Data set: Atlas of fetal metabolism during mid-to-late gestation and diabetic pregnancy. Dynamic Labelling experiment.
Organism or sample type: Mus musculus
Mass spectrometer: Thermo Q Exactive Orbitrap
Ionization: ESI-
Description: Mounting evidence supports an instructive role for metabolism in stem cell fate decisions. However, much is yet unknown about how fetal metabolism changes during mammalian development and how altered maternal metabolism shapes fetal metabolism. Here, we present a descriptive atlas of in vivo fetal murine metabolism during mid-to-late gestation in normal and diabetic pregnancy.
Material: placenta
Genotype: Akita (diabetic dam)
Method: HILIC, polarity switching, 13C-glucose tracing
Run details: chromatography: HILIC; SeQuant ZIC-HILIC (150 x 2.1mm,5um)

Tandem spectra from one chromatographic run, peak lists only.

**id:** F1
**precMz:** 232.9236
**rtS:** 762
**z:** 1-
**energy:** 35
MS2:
214.9120/100
232.9232/62
$$$$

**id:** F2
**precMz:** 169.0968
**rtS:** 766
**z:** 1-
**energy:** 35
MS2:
71.0122/7
73.9865/3
125.0955/11
140.0702/4
153.8619/3
169.0968/100
$$$$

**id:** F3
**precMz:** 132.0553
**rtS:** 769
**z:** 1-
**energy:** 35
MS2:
64.9558/4
65.0129/13
68.9942/4
71.0123/10
72.9916/4
82.0396/4
91.0286/14
106.0395/16
115.0022/26
115.9191/100
116.9190/10
$$$$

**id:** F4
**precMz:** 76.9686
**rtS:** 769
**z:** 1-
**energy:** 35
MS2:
59.9658/1
76.9685/100
$$$$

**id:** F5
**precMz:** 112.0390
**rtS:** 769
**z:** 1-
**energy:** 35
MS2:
60.9892/5
65.9400/5
68.9943/100
70.9315/5
72.0075/11
76.9685/7
85.0279/10
94.9791/17
$$$$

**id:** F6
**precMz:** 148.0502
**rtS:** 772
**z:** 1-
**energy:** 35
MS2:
53.9458/35
65.0133/55
67.0287/58
79.9559/58
81.0445/53
94.9274/56
106.0396/100
121.0284/56
122.0343/56
127.8696/44
$$$$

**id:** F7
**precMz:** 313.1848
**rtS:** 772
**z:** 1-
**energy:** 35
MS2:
145.0967/100
$$$$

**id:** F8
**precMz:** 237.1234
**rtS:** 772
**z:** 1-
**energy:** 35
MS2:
59.0160/1
64.0367/1
93.0017/1
191.1174/2
193.1333/18
218.9108/2
237.1235/100
$$$$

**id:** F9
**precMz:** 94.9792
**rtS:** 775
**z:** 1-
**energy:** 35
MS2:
76.9685/100
94.9791/43
$$$$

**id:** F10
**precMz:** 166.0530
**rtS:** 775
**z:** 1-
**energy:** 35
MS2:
68.9942/2
79.9558/42
80.9636/3
166.0529/100
$$$$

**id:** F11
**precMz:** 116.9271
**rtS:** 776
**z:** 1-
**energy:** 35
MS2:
60.9916/1
73.0280/4
90.0082/1
94.9913/1
99.9243/23
100.9245/1
116.9270/100
$$$$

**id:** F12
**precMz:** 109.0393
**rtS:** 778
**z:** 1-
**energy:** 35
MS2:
68.0127/100
83.0123/94
91.1729/82
93.5246/68
97.3111/69
$$$$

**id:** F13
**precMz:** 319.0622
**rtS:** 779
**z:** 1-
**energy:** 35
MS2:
145.0967/100
154.9458/23
172.9565/17
$$$$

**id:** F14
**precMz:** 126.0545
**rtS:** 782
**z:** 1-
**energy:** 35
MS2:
58.9924/100
67.0009/11
68.9942/92
79.9558/16
85.0279/18
85.0955/12
$$$$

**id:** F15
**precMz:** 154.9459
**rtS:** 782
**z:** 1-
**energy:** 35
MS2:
76.9680/1
136.9351/1
154.9460/100
$$$$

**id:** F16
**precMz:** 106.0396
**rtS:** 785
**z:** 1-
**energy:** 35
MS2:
52.9093/1
64.0178/9
65.0130/18
65.9968/1
77.0455/1
79.0285/2
84.0728/1
106.0395/100
$$$$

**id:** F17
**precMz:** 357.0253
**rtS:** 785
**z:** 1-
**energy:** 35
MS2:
78.9578/5
145.0966/100
166.0534/7
181.0584/10
188.9377/46
206.9489/50
207.8733/7
211.9524/6
220.9523/8
287.0229/9
327.0144/27
338.3996/6
338.8584/8
352.9964/8
$$$$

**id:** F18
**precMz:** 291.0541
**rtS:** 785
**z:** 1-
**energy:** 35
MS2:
51.0247/2
79.9558/4
145.0966/100
163.0476/9
181.0578/13
245.1356/3
287.0231/17
$$$$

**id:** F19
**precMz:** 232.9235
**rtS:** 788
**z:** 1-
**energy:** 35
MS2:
214.9122/100
232.9234/61
$$$$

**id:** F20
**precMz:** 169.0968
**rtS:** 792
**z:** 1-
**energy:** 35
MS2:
57.0852/3
68.0353/3
71.0124/4
125.0956/7
169.0970/100
$$$$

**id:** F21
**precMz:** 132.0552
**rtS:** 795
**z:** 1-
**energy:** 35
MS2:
65.0129/14
71.0123/7
80.9636/4
89.0232/3
91.0286/15
92.0236/6
92.0317/4
106.0395/11
107.0235/5
107.0350/5
115.0023/14
115.9191/100
116.9195/6
$$$$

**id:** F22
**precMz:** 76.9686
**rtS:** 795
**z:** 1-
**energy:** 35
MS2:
59.9659/1
76.9685/100
$$$$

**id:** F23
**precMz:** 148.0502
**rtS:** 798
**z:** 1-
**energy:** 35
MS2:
59.0880/43
106.0396/100
121.0276/52
122.0351/57
$$$$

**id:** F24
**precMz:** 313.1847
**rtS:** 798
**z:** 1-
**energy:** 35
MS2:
145.0966/100
188.9376/4
276.8796/2
$$$$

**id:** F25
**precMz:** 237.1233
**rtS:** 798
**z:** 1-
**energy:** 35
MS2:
94.9792/2
125.8986/2
155.0105/2
164.0485/2
193.1331/14
202.8596/2
218.9077/3
237.1235/100
$$$$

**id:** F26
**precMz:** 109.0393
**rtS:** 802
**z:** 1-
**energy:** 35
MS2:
50.6634/52
59.4454/55
62.1512/62
68.0127/100
71.6320/65
103.8852/66
$$$$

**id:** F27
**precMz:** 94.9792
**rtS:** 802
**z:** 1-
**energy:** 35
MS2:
76.9685/100
94.9791/42
$$$$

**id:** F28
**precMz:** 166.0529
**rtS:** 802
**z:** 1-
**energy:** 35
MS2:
68.9943/1
79.9558/38
80.9637/3
166.0529/100
$$$$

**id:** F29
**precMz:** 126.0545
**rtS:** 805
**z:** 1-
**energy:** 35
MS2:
58.9925/100
68.9942/93
79.9558/14
85.0280/14
100.9083/12
110.0596/12
$$$$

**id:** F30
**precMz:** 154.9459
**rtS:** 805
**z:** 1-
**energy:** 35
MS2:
76.9682/1
136.9355/1
154.9461/100
$$$$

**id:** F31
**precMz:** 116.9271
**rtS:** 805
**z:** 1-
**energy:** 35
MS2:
60.9916/1
73.0280/4
90.0081/1
94.9916/1
99.9243/22
100.9243/1
116.9270/100
$$$$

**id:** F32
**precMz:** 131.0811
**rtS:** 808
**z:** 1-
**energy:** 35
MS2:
65.0130/2
67.0286/2
81.0444/1
87.0435/2
89.0130/2
91.0286/4
105.0441/1
113.0702/1
113.9252/1
131.0811/100
$$$$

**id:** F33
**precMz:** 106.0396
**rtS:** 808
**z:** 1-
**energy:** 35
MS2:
62.0386/1
64.0178/10
65.0131/20
86.9172/1
106.0395/100
$$$$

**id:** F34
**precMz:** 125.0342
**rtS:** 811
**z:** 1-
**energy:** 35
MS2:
65.9972/24
67.0288/22
79.9560/28
94.9792/31
97.0392/18
116.0265/19
125.0342/100
$$$$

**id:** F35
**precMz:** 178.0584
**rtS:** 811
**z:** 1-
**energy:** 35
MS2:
82.0391/83
87.0070/100
122.9667/86
140.9752/80
$$$$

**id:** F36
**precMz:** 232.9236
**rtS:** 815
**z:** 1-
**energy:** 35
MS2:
131.0809/5
173.1014/2
214.9120/100
232.9233/61
$$$$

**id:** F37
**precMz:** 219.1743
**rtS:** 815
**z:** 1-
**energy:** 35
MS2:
68.9222/1
78.9573/1
81.0129/1
140.0903/1
178.8150/1
201.9244/1
219.1742/100
$$$$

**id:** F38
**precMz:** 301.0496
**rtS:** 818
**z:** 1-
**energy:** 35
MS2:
90.0056/2
131.0809/3
178.0585/100
195.0853/16
235.0771/3
284.0229/4
$$$$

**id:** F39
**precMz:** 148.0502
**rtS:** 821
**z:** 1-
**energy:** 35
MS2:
50.9068/30
65.9971/52
67.0286/60
81.0442/60
106.0394/100
121.0278/62
121.0637/38
$$$$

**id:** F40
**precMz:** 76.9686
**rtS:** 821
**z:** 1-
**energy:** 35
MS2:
58.9704/1
59.9659/1
76.9685/100
$$$$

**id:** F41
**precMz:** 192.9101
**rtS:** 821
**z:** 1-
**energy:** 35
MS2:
116.9270/7
148.0477/5
176.0428/3
176.8938/49
176.9274/9
177.9027/3
178.0584/100
$$$$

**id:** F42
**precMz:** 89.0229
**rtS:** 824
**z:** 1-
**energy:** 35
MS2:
53.7414/3
54.5715/3
56.2621/3
58.8168/3
63.5749/3
65.6722/3
71.0122/3
89.0229/100
$$$$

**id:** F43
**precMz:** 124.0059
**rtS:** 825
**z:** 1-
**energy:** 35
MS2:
79.9559/47
82.0281/7
82.0396/15
92.0588/5
124.0059/100
$$$$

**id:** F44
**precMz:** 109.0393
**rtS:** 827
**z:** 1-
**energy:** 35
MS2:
57.9030/32
67.0177/45
68.0126/100
83.0126/48
83.0489/32
$$$$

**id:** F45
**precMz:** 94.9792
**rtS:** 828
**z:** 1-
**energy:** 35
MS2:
76.9685/100
94.9791/41
$$$$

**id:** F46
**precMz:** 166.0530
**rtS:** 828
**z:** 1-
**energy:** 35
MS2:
68.9942/1
79.9558/38
80.9637/3
166.0529/100
$$$$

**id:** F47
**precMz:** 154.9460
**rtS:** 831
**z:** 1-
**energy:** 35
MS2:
76.9681/1
136.9355/1
154.9461/100
$$$$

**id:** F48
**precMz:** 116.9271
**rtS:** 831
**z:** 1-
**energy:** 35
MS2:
60.9916/1
73.0280/5
90.0082/1
94.9915/1
99.0075/1
99.9243/22
100.9245/1
116.9270/100
$$$$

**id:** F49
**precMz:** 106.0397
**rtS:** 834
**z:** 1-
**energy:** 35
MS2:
64.0178/9
65.0130/21
65.9970/1
79.0289/1
106.0395/100
$$$$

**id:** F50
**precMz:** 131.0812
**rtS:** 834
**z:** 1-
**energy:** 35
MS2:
65.0131/7
67.0287/8
81.0443/3
87.0435/5
88.0387/2
89.0129/7
90.0085/1
91.0288/15
96.0053/1
104.0251/2
105.0443/7
113.0513/1
113.9248/2
131.0811/100
$$$$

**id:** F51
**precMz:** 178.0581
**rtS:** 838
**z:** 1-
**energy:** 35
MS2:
56.9943/72
64.8869/41
122.9661/100
131.9489/45
140.9764/84
170.9875/47
$$$$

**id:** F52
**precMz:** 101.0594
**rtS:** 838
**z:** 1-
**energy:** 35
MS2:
56.9943/6
60.9917/6
69.9143/1
73.0280/1
89.1222/1
101.0592/100
$$$$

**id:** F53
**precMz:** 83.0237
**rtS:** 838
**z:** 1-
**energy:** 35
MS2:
59.9841/1
65.0132/2
83.0236/100
$$$$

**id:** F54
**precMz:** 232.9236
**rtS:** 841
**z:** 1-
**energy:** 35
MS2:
214.9116/100
232.9233/71
$$$$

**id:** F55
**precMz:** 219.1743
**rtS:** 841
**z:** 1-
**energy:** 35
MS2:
63.9099/1
78.9576/1
219.1743/100
$$$$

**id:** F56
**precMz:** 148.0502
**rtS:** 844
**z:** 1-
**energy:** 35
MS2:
65.0130/28
65.9970/43
66.0566/25
67.0284/35
81.0443/37
83.0241/28
106.0395/100
107.0236/69
121.0288/32
$$$$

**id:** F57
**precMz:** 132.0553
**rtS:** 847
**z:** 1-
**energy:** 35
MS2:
65.0130/17
65.9972/7
71.0123/11
80.9637/7
91.0286/18
92.0130/7
92.0243/7
92.0320/7
106.0393/14
107.0346/9
115.0025/23
115.9192/100
116.0238/6
116.9195/10
$$$$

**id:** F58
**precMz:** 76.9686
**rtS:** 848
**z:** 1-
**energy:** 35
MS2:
58.9704/1
59.9659/1
76.9685/100
$$$$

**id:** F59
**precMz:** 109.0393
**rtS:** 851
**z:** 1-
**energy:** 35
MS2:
50.3165/20
66.8570/22
68.0127/100
79.8604/24
83.0489/32
$$$$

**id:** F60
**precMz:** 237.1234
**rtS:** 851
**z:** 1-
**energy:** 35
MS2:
58.9612/2
121.0592/2
133.8670/2
193.1330/16
199.7657/2
218.9132/2
237.1236/100
$$$$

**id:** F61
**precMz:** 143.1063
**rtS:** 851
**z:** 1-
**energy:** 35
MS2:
78.9983/3
99.0437/7
99.0794/3
143.1062/100
$$$$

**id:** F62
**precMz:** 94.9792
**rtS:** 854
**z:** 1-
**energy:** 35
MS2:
76.9685/100
94.9791/43
$$$$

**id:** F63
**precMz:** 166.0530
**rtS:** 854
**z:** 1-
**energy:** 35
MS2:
68.9943/1
79.9558/38
80.9637/3
166.0529/100
$$$$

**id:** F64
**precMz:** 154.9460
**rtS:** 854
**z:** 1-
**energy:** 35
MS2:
76.9682/1
136.9355/1
136.9477/1
154.9461/100
$$$$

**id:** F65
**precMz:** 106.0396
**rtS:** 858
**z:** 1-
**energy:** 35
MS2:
60.0776/1
64.0178/8
65.0130/18
91.0582/1
106.0395/100
$$$$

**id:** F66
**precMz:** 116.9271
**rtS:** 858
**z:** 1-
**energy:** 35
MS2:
60.9917/1
72.9683/1
73.0280/6
90.0082/1
94.9915/1
99.9243/23
100.9242/1
116.9270/100
$$$$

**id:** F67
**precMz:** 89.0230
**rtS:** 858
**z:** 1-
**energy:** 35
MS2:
87.8772/3
89.0130/14
89.0229/100
$$$$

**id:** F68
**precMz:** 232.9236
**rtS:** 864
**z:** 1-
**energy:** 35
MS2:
214.9116/100
232.9232/67
$$$$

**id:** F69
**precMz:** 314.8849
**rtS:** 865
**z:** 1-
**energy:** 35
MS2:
74.0648/3
192.0739/8
227.1497/3
249.2219/3
274.8903/15
296.8404/6
296.8742/100
296.9011/2
307.9591/3
314.8849/93
$$$$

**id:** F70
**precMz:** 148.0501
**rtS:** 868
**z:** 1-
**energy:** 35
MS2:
59.9523/27
65.9970/47
68.0572/28
79.9559/37
106.0394/100
108.0553/53
122.0231/36
122.0339/37
136.0654/30
$$$$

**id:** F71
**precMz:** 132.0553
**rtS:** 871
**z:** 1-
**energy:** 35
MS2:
65.0131/29
65.9972/7
71.0123/10
80.9637/9
82.0396/6
91.0286/24
92.0239/8
92.0320/6
106.0396/27
107.0232/8
115.0021/17
115.9192/100
116.9194/9
128.8726/5
$$$$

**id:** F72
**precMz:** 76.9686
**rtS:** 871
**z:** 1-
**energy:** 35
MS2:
58.9705/1
59.9659/1
76.9685/100
$$$$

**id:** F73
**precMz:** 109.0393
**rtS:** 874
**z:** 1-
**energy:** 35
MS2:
66.0745/24
68.0126/100
81.0331/37
83.0126/31
83.0487/36
$$$$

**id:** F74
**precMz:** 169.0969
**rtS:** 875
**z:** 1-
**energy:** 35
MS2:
71.0122/5
120.1228/3
125.0958/12
142.0401/3
169.0969/100
$$$$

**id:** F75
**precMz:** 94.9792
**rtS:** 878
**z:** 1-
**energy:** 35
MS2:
76.9685/100
94.9791/44
$$$$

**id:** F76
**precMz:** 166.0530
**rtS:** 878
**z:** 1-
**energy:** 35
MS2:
68.9943/2
79.9558/38
80.9637/3
166.0529/100
$$$$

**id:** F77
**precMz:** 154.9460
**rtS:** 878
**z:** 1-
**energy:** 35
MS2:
76.9681/1
136.9351/1
136.9475/1
154.9458/100
$$$$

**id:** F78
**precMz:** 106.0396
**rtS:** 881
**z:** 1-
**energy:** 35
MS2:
64.0178/9
65.0131/21
79.0285/1
106.0396/100
$$$$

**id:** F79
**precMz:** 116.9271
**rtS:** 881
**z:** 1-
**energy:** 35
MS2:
60.9916/1
73.0280/5
90.0082/1
94.9915/1
99.9243/21
100.9242/1
116.9270/100
$$$$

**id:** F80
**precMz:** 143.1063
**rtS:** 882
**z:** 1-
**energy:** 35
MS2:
67.0336/2
78.0023/3
78.9987/5
83.0489/3
98.9205/2
99.0438/5
99.0802/4
99.9242/3
116.0240/3
143.1061/100
$$$$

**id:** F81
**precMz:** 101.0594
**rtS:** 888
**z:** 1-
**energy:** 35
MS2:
54.7209/86
56.8457/72
61.1082/78
69.1545/89
69.9077/90
76.6847/81
82.7336/100
95.1883/91
95.6359/92
$$$$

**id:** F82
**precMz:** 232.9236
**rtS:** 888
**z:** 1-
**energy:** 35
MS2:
214.9112/100
232.9231/69
$$$$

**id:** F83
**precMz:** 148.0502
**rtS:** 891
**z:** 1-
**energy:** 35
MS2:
58.0776/24
60.0391/23
65.0131/32
67.0287/35
79.9558/24
81.0441/42
106.0395/100
108.0549/41
118.9195/27
121.0282/47
121.0505/29
122.0235/37
122.0342/32
$$$$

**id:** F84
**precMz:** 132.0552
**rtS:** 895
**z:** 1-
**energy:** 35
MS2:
64.0177/5
65.0131/18
68.9941/5
71.0124/9
82.0394/8
91.0288/24
92.0239/8
92.0320/6
106.0393/20
107.0236/10
115.0022/16
115.9192/100
$$$$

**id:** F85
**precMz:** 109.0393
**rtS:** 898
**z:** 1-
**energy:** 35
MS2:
65.0133/17
68.0128/100
81.0329/19
83.0484/31
83.9606/17
$$$$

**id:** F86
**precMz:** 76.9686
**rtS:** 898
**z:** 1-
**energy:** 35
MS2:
58.9705/1
59.9658/1
76.9685/100
$$$$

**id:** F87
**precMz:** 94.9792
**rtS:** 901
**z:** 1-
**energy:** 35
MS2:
76.9685/100
94.9791/43
$$$$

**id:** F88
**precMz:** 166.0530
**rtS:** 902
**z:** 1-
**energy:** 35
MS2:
68.9942/2
79.9558/37
80.9636/3
166.0528/100
$$$$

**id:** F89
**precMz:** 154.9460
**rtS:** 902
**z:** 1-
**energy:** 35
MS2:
76.9681/1
136.9353/1
154.9458/100
$$$$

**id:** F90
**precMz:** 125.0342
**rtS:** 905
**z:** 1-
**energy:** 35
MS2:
65.9970/24
67.0287/24
69.0691/15
69.0786/15
94.9792/17
97.0391/16
115.9706/15
125.0341/100
$$$$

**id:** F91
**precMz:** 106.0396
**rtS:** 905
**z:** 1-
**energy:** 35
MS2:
64.0178/9
65.0130/18
65.9969/1
79.0288/1
106.0395/100
$$$$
